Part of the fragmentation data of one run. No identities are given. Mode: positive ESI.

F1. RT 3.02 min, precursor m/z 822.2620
782.7886 355
782.2769 351
740.3071 467
737.7516 230
719.3238 402
718.3256 999
695.2126 272
629.2774 484
580.1846 275
417.1244 423
383.1551 233
346.0830 379
302.0969 331
231.0624 226
205.0821 883
187.0711 733
159.0754 376
141.0644 280

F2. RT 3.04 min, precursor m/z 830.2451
824.2598 148
793.7761 268
793.2830 521
791.2677 262
790.7704 737
790.2631 999
781.2584 130
745.7474 156
740.3143 193
721.2354 160
718.3395 166
629.2733 229
552.1825 134
417.1218 283
302.0992 151
205.0815 340
187.0669 191
159.0799 208

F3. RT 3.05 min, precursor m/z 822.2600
782.2857 226
721.2319 480
719.3223 240
718.3309 360
630.2962 193
629.2812 360
606.1978 283
443.1403 999
401.1678 346
383.1573 372
328.1132 206
316.1521 283
314.1369 295
296.1223 195
205.0828 538
187.0717 310
185.0943 192
173.1264 221

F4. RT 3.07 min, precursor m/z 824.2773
822.2736 147
722.2302 160
721.2263 393
718.3225 294
629.2731 273
616.7194 194
606.2133 195
578.2037 193
444.1480 230
443.1410 999
401.1617 301
383.1548 301
328.1120 291
316.1503 170
229.1148 192
213.0850 176
205.0833 333
185.0918 172

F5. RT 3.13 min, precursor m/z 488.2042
485.6856 85
445.1798 139
439.1634 118
395.1436 79
300.0553 99
270.0929 222
269.0876 889
261.0820 82
242.1062 218
242.0475 78
241.1023 999
219.1116 97
203.1035 90
181.1155 78
180.0984 86
129.1013 183
120.0787 138
84.0840 79

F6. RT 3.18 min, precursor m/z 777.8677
733.8423 151
733.3406 148
673.8176 191
626.7841 163
626.2765 230
617.7653 171
617.2759 258
473.7041 193
373.2079 201
346.1237 208
217.0814 565
215.1374 230
201.1205 134
191.1025 999
189.0862 403
173.1275 207
129.1027 178
120.0805 378

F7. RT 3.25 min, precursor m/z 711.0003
708.3168 515
670.3038 314
555.2791 184
492.2397 582
468.2433 253
461.2016 421
460.7005 999
356.1635 196
355.1600 893
314.1698 272
276.1662 492
240.1329 246
215.1017 658
213.0872 329
203.0642 194
187.1069 226
185.0900 214
169.0968 389

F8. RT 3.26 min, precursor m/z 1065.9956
1065.9965 664
1019.4615 137
922.3938 122
921.3979 488
920.3944 999
909.9135 178
909.4133 480
908.9156 371
897.4326 141
781.4104 131
553.2966 130
492.2387 175
468.2441 162
356.1663 128
355.1610 341
314.1721 132
215.1026 146
169.0970 163

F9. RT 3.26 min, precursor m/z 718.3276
708.3178 347
670.3071 203
613.9350 340
613.6028 438
492.2395 276
468.2405 196
461.1975 296
460.7058 435
355.1604 477
331.1233 248
314.1667 199
276.1627 600
240.1344 204
215.1014 999
213.0841 169
187.1083 521
175.1176 310
169.0969 568

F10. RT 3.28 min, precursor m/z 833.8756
833.8734 316
618.3046 252
588.2170 324
505.2237 645
487.2159 278
418.1934 404
388.1469 230
344.1465 365
289.1488 510
274.1039 321
243.0964 810
232.1272 336
217.0824 203
215.1006 436
199.0743 308
175.1070 999
172.0729 240
120.0818 245

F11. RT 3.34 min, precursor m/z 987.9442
897.4277 114
863.3613 85
781.4099 100
766.2990 87
765.2954 325
764.2933 999
746.2861 107
645.2363 180
627.2261 128
516.1909 102
498.1797 69
429.1610 190
355.1597 190
314.1356 91
231.0968 85
217.0830 110
215.1025 79
213.0858 83

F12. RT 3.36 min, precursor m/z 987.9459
863.3657 127
798.3628 98
766.2941 97
765.2968 349
764.2948 999
746.2883 101
645.2344 204
627.2294 135
553.2969 84
516.1926 94
468.2447 78
429.1625 295
355.1583 231
314.1320 97
231.0960 135
217.0795 102
215.1016 81
213.0848 127

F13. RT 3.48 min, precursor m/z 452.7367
416.2289 137
408.2333 367
380.2409 191
371.2064 201
361.1859 184
274.1528 96
264.1390 183
263.1374 999
254.1605 143
237.1329 329
209.1396 232
195.1115 246
192.1109 115
167.1161 103
157.1033 166
155.0802 117
120.0813 341
112.0863 139

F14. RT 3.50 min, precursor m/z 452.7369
409.2351 110
408.2355 506
380.2400 187
371.2049 180
361.1870 219
274.1535 164
264.1378 140
263.1375 999
263.0797 217
254.1588 186
245.0686 139
237.1324 243
209.1369 196
195.1119 283
167.1156 111
157.1045 195
155.0796 133
120.0794 324

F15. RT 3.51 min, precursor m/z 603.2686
433.1684 63
416.1727 203
415.1638 769
281.0925 119
264.0798 129
263.0797 999
245.0689 449
228.0643 41
227.0584 314

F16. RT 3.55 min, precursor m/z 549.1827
549.1832 999
534.0125 13
515.2042 28
514.2048 26
513.2032 96
467.6892 13
460.2472 13
433.1742 16
427.0786 13
360.1341 16
324.2053 14
270.0920 14
266.1483 13
233.1467 12
220.9559 13
148.1035 14
143.0830 14
113.0254 12

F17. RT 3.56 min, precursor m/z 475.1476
475.1458 999
457.7195 41
423.9786 37
417.0479 46
402.9755 34
383.1492 33
368.0882 34
349.1541 45
323.8589 36
311.0714 39
305.1623 36
296.1732 46
243.0601 35
232.0271 38
225.0861 37
191.0182 36
167.0882 34
156.0943 35

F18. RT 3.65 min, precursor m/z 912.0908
886.7733 77
886.4408 262
886.1051 420
885.7721 759
885.4374 999
885.1010 639
803.0614 74
802.7308 82
802.3939 89
331.1959 138
306.1406 62
270.1079 153
249.1232 120
245.1649 71
244.1651 291
222.1292 100
221.1274 540
129.1009 114

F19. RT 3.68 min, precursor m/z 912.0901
886.4361 220
886.0954 248
885.7597 383
885.4391 999
885.0997 473
803.0730 108
802.7338 93
367.0215 192
356.1979 74
331.1976 190
306.1469 80
270.1081 199
249.1243 92
244.1645 181
226.1559 115
221.1272 682
129.1032 72
120.0777 87

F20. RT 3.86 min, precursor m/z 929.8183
775.3862 234
774.8898 171
718.3684 207
621.3538 120
620.3391 112
619.8263 132
611.7869 143
611.3093 105
546.7812 179
541.3563 114
511.2626 158
419.2216 116
371.2386 235
328.2222 123
328.1463 102
327.2138 999
272.1698 497
139.1022 107

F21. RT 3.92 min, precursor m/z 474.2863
465.2753 163
455.2664 127
439.2473 153
438.2446 496
420.2310 111
393.2201 110
312.1984 118
279.1713 171
254.1490 169
253.1651 109
241.1297 159
219.1338 163
213.1365 144
143.1184 98
132.1015 129
120.0788 999
115.0864 105
112.0911 116

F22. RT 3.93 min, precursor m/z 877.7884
782.4880 365
766.3514 136
678.2750 124
669.3915 286
640.3021 141
620.8488 166
620.3513 202
619.8358 224
542.3459 146
541.3469 225
457.1904 505
371.2400 538
348.1572 153
310.1398 241
299.1722 129
272.1715 999
175.1177 249
171.1151 331

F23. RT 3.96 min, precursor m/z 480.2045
480.2024 76
399.1588 44
373.1473 53
283.0991 40
251.1297 68
223.0765 101
210.1198 97
209.1159 999
207.0831 78
205.0675 54
191.1051 48
177.0913 47
173.0941 240
171.0813 47
161.0937 48
136.0820 60
135.0804 730
107.0496 52

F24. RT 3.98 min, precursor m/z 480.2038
480.2089 50
373.1478 48
345.1102 53
337.2500 95
251.1254 86
223.0765 98
210.1199 108
209.1161 915
207.0832 70
175.1107 60
173.0971 244
171.0796 71
161.0937 69
135.0797 999
133.0654 53
126.0208 74
120.0103 60
107.0496 80

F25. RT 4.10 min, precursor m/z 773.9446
498.2867 112
482.2776 80
481.2796 258
480.2762 999
463.2686 148
462.2662 497
356.2648 41
355.2617 150
338.2560 44
337.2516 213
319.2426 50
159.1164 42
126.0214 297

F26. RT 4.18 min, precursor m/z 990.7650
990.7699 419
937.4833 305
909.4624 567
909.2183 367
908.9813 674
908.7125 699
738.3810 303
558.2458 275
412.1978 248
411.1975 999
328.1853 608
300.1655 255
283.1377 915
257.1229 293
215.1035 979
183.1460 255
169.0947 327
110.0690 294

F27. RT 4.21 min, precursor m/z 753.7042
751.3273 160
688.2676 261
655.2703 473
601.2220 152
558.2354 150
504.2090 200
457.2636 475
444.1723 776
429.2709 165
385.1331 784
345.1834 259
344.1824 999
270.1054 166
231.1695 161
215.1403 918
212.0990 157
187.1445 461
120.0808 181

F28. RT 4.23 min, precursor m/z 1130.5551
1037.5205 139
1036.4926 183
1035.4934 208
937.4341 448
936.4373 999
900.4368 145
867.4263 220
801.3337 134
768.3513 214
622.0302 212
558.2487 140
457.2615 250
444.1671 318
385.1340 216
344.1814 539
231.1675 154
215.1386 269
187.1474 136

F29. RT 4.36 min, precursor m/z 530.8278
514.2777 128
496.2826 150
480.2548 159
479.2653 305
478.2626 890
461.2521 281
460.2517 781
353.2487 176
336.2408 424
335.2345 999
317.2265 274
253.1559 197
227.1412 152
225.1658 216
209.1301 209
208.0650 418
197.1342 126
126.0201 145

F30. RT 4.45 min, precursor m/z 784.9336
540.2786 110
539.2819 273
538.2811 856
521.2723 86
520.2679 342
502.2588 300
498.2858 122
484.2463 200
481.2786 109
480.2778 350
464.2725 108
463.2697 457
462.2664 999
413.2652 169
338.2562 92
337.2519 320
319.2405 96
148.0021 101

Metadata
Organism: Mus musculus
MS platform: impact
Study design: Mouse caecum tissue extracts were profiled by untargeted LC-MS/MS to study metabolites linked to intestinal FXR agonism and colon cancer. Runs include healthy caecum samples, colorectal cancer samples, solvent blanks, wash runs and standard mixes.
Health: colorectal cancer
Method: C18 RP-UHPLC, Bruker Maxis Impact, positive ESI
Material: caecum tissue
Extract: methanol-water (1:1)
Dataset: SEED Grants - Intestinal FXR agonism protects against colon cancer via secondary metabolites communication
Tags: SEED Grants, Mouse, GNPS, Metabolomics
